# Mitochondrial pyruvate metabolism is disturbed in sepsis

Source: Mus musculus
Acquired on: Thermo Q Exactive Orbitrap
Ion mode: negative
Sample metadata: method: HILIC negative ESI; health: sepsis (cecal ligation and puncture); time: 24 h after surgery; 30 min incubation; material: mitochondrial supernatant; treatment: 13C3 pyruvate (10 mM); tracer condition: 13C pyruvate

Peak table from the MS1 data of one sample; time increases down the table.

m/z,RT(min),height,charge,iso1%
213.074,29.98,4.2e5,-,-
335.269,29.98,3.1e5,-,-
401.129,29.99,1.4e6,-,-
347.268,29.99,5.2e5,-,-
294.206,29.99,3.8e5,-,-
435.322,29.99,3.1e5,-,-
297.225,30.00,5.2e5,-,-
337.204,30.01,5.2e6,1,18
475.353,30.01,3.9e5,-,-
467.348,30.02,1.6e6,1,29
407.326,30.02,1.1e6,-,-
225.185,30.02,4.9e5,-,-
486.362,30.02,3.3e5,-,-
402.285,30.03,5.1e5,-,-
361.247,30.03,4.6e5,-,-
299.258,30.04,1.1e6,1,21
550.458,30.04,1.1e6,1,37
403.295,30.05,3.8e5,-,-
387.285,30.05,3.1e5,-,-
271.227,30.05,2.8e6,-,-
342.263,30.05,1.3e6,1,20
398.309,30.06,4.9e5,-,-
334.285,30.06,4.4e5,-,-
483.343,30.07,1.0e6,-,-
212.070,30.07,4.9e5,-,-
213.074,30.07,4.1e5,-,-
542.453,30.09,6.0e5,-,-
380.279,30.10,5.7e6,1,24
368.279,30.10,1.1e6,1,19
213.186,30.10,9.1e5,-,-
320.258,30.10,3.7e5,-,-
470.396,30.10,3.6e5,-,-
531.317,30.10,3.5e5,-,-
212.080,30.11,3.6e5,-,-
90.733,30.11,3.3e5,-,-
505.301,30.12,8.8e5,1,27
424.305,30.12,5.2e5,-,-
326.268,30.12,4.2e5,-,-
395.326,30.12,3.5e5,-,-
272.230,30.13,4.7e5,-,-
449.337,30.14,4.6e5,-,-
339.198,30.15,5.5e6,1,20
299.232,30.15,3.7e6,-,-
269.186,30.15,5.6e5,-,-
213.074,30.16,4.1e5,-,-
381.230,30.17,3.7e6,1,18
484.347,30.17,3.1e5,-,-
376.269,30.18,1.9e6,1,40
429.296,30.18,1.3e6,1,22
425.345,30.18,3.0e5,-,-
369.274,30.19,2.9e6,1,21
300.236,30.19,6.3e5,-,-
512.443,30.19,5.3e5,-,-
459.343,30.19,3.3e5,-,-
385.342,30.20,5.6e5,-,-
653.301,30.20,4.0e5,-,-
212.080,30.20,3.8e5,-,-
142.124,30.21,4.0e6,-,-
351.252,30.21,1.2e6,1,23
486.427,30.21,3.6e5,-,-
399.358,30.21,3.4e5,-,-
386.289,30.22,1.5e6,1,24
393.284,30.22,4.6e5,-,-
476.385,30.22,3.1e5,-,-
405.286,30.23,1.1e6,-,-
475.167,30.23,3.3e5,-,-
197.154,30.24,1.8e6,-,-
376.261,30.24,1.3e6,-,-
405.310,30.24,5.7e5,-,-
212.070,30.24,4.5e5,-,-
378.258,30.24,4.0e5,-,-
424.353,30.24,4.0e5,-,-
484.375,30.24,3.5e5,-,-
340.284,30.25,5.5e5,-,-
406.295,30.25,4.1e5,-,-
212.080,30.26,3.5e5,-,-
425.256,30.28,2.1e6,1,22
143.127,30.28,4.1e5,-,-
430.364,30.29,2.5e6,-,-
393.310,30.29,1.7e6,1,25
319.226,30.29,1.3e6,1,25
487.353,30.30,5.3e5,-,-
431.312,30.31,1.1e6,1,24
370.342,30.31,7.8e5,-,-
345.192,30.31,7.1e5,-,-
341.279,30.31,4.9e5,-,-
493.328,30.31,3.5e5,-,-
384.252,30.31,3.3e5,-,-
478.328,30.32,5.5e5,-,-
388.284,30.32,4.9e5,-,-
431.367,30.33,6.6e5,-,-
212.080,30.33,3.5e5,-,-
469.283,30.34,1.1e6,1,25
418.306,30.34,5.3e5,-,-
332.269,30.34,3.1e5,-,-
114.092,30.35,1.8e6,-,-
382.269,30.35,3.1e5,-,-
212.070,30.36,5.1e5,-,-
304.227,30.39,7.9e5,-,-
361.185,30.39,4.8e5,-,-
301.164,30.39,3.3e5,-,-
513.310,30.40,5.4e5,-,-
426.369,30.41,6.2e5,-,-
311.269,30.41,3.8e5,-,-
86.061,30.41,3.6e5,-,-
196.170,30.42,1.9e6,1,14
220.146,30.42,3.4e5,-,-
321.209,30.43,6.5e5,-,-
213.074,30.43,4.7e5,-,-
295.238,30.43,3.4e5,-,-
368.326,30.44,3.1e6,1,22
346.248,30.44,1.8e6,1,22
416.300,30.44,1.7e6,1,24
331.266,30.44,1.4e6,-,-
397.306,30.44,1.3e6,1,26
251.201,30.44,1.3e6,1,20
556.470,30.44,4.1e5,-,-
404.304,30.44,4.1e5,-,-
254.175,30.44,3.6e5,-,-
557.336,30.44,3.4e5,-,-
428.348,30.45,4.7e6,1,24
496.411,30.45,1.8e6,1,33
406.306,30.45,1.5e6,-,-
413.337,30.45,1.5e6,1,29
406.270,30.45,1.3e6,1,23
239.201,30.45,6.3e5,-,-
414.332,30.45,3.5e5,-,-
512.407,30.46,3.2e5,-,-
391.272,30.47,1.3e6,-,-
227.212,30.48,7.6e6,1,14
392.290,30.48,2.8e6,-,-
401.301,30.48,1.8e6,1,23
403.272,30.48,9.4e5,-,-
272.222,30.48,8.1e5,-,-
353.315,30.48,6.8e5,-,-
366.311,30.48,4.3e5,-,-
443.312,30.48,3.6e5,-,-
139.076,30.49,9.9e5,-,-
286.237,30.49,6.1e5,-,-
427.317,30.50,6.3e6,1,23
254.370,30.51,4.4e6,-,-
471.343,30.52,3.9e5,-,-
240.233,30.53,1.1e6,-,-
248.201,30.53,1.0e6,-,-
413.373,30.54,5.9e6,1,28
283.238,30.54,4.8e6,1,17
486.390,30.54,8.6e5,-,-
335.269,30.54,3.3e5,-,-
212.070,30.56,4.9e5,-,-
393.268,30.58,3.7e5,-,-
586.646,30.58,3.6e5,-,-
497.359,30.59,3.3e5,-,-
484.411,30.59,3.1e5,-,-
501.354,30.60,8.8e5,1,30
415.352,30.60,6.5e5,-,-
341.315,30.60,4.2e5,-,-
252.358,30.61,1.7e6,-,-
314.391,30.63,4.9e5,-,-
457.327,30.63,3.6e5,-,-
405.303,30.64,6.8e6,-,-
353.279,30.64,1.8e6,-,-
209.142,30.64,3.0e5,-,-
526.459,30.66,2.3e6,1,31
452.337,30.66,3.8e5,-,-
354.282,30.67,3.6e5,-,-
227.201,30.68,8.0e6,1,15
173.101,30.68,3.0e5,-,-
256.377,30.69,5.0e5,-,-
424.342,30.70,2.0e6,-,-
408.358,30.70,8.3e5,1,32
469.383,30.70,4.2e5,-,-
172.098,30.71,3.2e6,-,-
369.274,30.71,1.6e6,1,24
338.268,30.71,8.0e5,-,-
364.320,30.71,3.6e5,-,-
325.077,30.72,3.8e5,-,-
417.332,30.73,2.8e6,-,-
241.217,30.73,1.4e6,-,-
425.345,30.73,5.2e5,-,-
465.405,30.73,4.9e5,-,-
285.253,30.73,4.0e5,-,-
454.372,30.74,3.1e5,-,-
418.335,30.76,7.9e5,-,-
403.316,30.76,9.3e5,-,-
483.380,30.77,2.8e6,1,29
507.380,30.77,3.5e5,-,-
353.268,30.78,7.3e5,-,-
423.358,30.79,6.8e5,-,-
356.298,30.80,1.6e6,1,13
254.248,30.81,2.9e6,-,-
499.338,30.82,6.5e5,-,-
554.454,30.82,4.1e5,-,-
318.242,30.83,4.0e6,1,22
299.269,30.83,1.6e6,-,-
355.294,30.84,7.5e6,-,-
382.294,30.84,3.9e6,-,-
530.369,30.84,8.0e5,1,24
324.253,30.84,4.9e5,-,-
255.251,30.84,4.3e5,-,-
489.277,30.84,3.0e5,-,-
